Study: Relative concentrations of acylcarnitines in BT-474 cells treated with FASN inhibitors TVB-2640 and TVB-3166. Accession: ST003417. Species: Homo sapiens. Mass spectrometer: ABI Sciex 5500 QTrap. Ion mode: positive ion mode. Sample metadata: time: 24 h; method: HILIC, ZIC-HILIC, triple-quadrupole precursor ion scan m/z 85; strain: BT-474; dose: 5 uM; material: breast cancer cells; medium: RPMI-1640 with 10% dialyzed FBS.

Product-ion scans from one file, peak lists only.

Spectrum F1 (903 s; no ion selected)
INTENSE [above 40% of base peak] | 186.9, 190.8, 195.1, 199.8, 204.2, 208.8, 211.1, 217.2, 231.8, 249.1, 259.4, 263.5, 274.2, 291.1, 311.1
MODERATE [10-40%] | 190.6, 198.0, 202.7

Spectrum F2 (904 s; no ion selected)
INTENSE [above 40% of base peak] | 189.5, 195.1, 202.7, 207.9, 208.3, 210.8, 213.0, 213.3, 213.5, 219.4, 236.9, 280.5, 284.9, 320.8, 350.5, 369.3, 399.2, 428.8

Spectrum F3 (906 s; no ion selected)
INTENSE [above 40% of base peak] | 185.5, 187.4, 189.4, 204.3, 209.1, 211.4, 216.9, 230.1, 236.9, 257.0, 269.0, 311.6, 313.1, 416.5
MODERATE [10-40%] | 185.7, 188.9, 195.0, 203.0

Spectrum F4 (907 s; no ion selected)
INTENSE [above 40% of base peak] | 194.6, 202.4, 208.3, 211.0, 216.8, 244.4, 252.5, 269.0, 291.8, 301.1, 357.5, 370.7, 416.2
MODERATE [10-40%] | 186.7, 196.9, 207.9, 214.4, 215.4

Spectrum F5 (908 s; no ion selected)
INTENSE [above 40% of base peak] | 191.1, 202.2, 211.2, 288.0, 299.2, 305.4, 307.3, 353.1, 356.8
MODERATE [10-40%] | 186.8, 194.1, 195.0, 201.3, 208.0, 208.2, 212.4, 225.7, 229.1

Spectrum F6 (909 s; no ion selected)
INTENSE [above 40% of base peak] | 192.5, 194.1, 200.7, 203.3, 206.2, 213.1, 227.1, 239.3, 255.4, 275.2, 304.1, 305.7, 324.7, 340.8
MODERATE [10-40%] | 208.1, 210.9, 217.1, 234.6

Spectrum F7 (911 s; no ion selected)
INTENSE [above 40% of base peak] | 202.1, 208.4, 218.8
MODERATE [10-40%] | 185.0, 190.5, 191.3, 211.0, 234.8, 236.9, 251.8, 260.4, 262.9, 286.0, 341.0, 344.7, 352.2, 373.2, 380.5

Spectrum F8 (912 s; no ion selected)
INTENSE [above 40% of base peak] | 203.0
MODERATE [10-40%] | 187.3, 190.8, 191.0, 234.7, 235.0, 235.2, 341.1
FAINT [below 10%] | 201.3, 208.1, 208.8, 211.4, 213.1, 218.9, 226.5, 262.1, 264.5, 290.5

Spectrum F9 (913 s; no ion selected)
INTENSE [above 40% of base peak] | 191.2
MODERATE [10-40%] | 187.0, 189.9, 190.8, 192.2, 196.2, 200.1, 200.4, 202.7, 203.0, 203.2, 211.1, 234.9, 318.9, 341.5, 343.0, 359.1, 380.9

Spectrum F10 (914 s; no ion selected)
INTENSE [above 40% of base peak] | 202.7, 234.7, 234.9, 341.0
MODERATE [10-40%] | 186.9, 190.7, 191.0, 203.0, 234.6, 235.2, 266.5, 268.8, 274.6, 275.1, 288.7, 340.8, 360.0, 418.9

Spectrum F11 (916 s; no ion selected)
INTENSE [above 40% of base peak] | 209.0, 213.0, 234.8, 235.1
MODERATE [10-40%] | 190.6, 190.9, 191.2, 202.5, 203.0, 235.9, 274.8, 275.1, 318.9, 340.8, 343.4, 415.0
FAINT [below 10%] | 211.1, 214.1

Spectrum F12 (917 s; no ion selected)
INTENSE [above 40% of base peak] | 234.8, 235.1, 319.0
MODERATE [10-40%] | 186.7, 191.0, 191.2, 234.4, 237.0, 274.7, 274.9, 275.1, 340.5, 340.7, 340.9, 380.7, 381.2
FAINT [below 10%] | 187.1, 202.9
